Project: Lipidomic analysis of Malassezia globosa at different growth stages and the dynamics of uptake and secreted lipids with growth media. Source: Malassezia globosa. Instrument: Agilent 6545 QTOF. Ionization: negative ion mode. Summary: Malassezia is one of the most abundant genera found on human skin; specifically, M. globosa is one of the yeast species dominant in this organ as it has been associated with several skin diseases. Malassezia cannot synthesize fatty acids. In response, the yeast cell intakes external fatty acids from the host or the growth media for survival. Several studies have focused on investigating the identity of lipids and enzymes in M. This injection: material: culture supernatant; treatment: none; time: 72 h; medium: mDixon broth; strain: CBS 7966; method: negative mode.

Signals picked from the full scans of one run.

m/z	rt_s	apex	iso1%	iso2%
222.023	1799	1.1e3	-	-
104.001	1800	9.4e2	-	-
155.874	1801	1.5e3	-	-
203.017	1802	9.8e2	-	-
132.880	1804	9.3e2	-	-
223.023	1804	9.5e2	-	-
221.025	1806	1.2e3	-	-
149.004	1807	1.6e3	-	-
202.019	1808	1.1e3	-	-
106.041	1808	9.4e2	-	-
116.025	1810	1.7e3	-	-
157.872	1811	1.0e3	-	-
119.026	1812	1.1e3	-	-
220.027	1813	1.3e3	-	-
109.041	1814	1.6e3	-	-
132.878	1815	9.3e2	-	-
114.936	1816	9.0e2	-	-
223.020	1817	1.1e3	-	-
175.023	1817	1.1e3	-	-
105.017	1819	1.1e3	-	-
174.956	1820	1.2e3	-	-
221.024	1820	1.4e3	-	-
107.013	1821	9.7e2	-	-
104.001	1821	9.4e2	-	-
130.017	1822	1.9e3	-	-
178.017	1822	1.5e3	-	-
206.014	1823	1.0e3	-	-
146.964	1827	1.1e3	-	-
141.021	1827	9.9e2	-	-
223.023	1827	9.2e2	-	-
207.010	1828	1.2e3	-	-
104.001	1828	9.1e2	-	-
175.023	1831	1.3e3	-	-
152.018	1832	1.7e3	-	-
129.021	1832	9.1e2	-	-
969.006	1833	9.2e2	-	-
957.968	1834	9.9e2	-	-
174.956	1835	1.4e3	-	-
132.879	1835	8.9e2	-	-
109.041	1836	1.4e3	-	-
205.015	1836	1.8e3	-	-
176.020	1837	1.4e3	-	-
163.908	1837	9.6e2	-	-
204.017	1838	2.0e3	-	-
134.877	1840	9.7e2	-	-
180.923	1841	1.6e3	-	-
202.019	1843	1.3e3	-	-
138.860	1844	1.2e3	-	-
116.026	1845	1.5e3	-	-
152.019	1846	1.1e3	-	-
107.012	1848	9.7e2	-	-
255.234	1849	1.0e3	-	-
109.041	1853	1.5e3	-	-
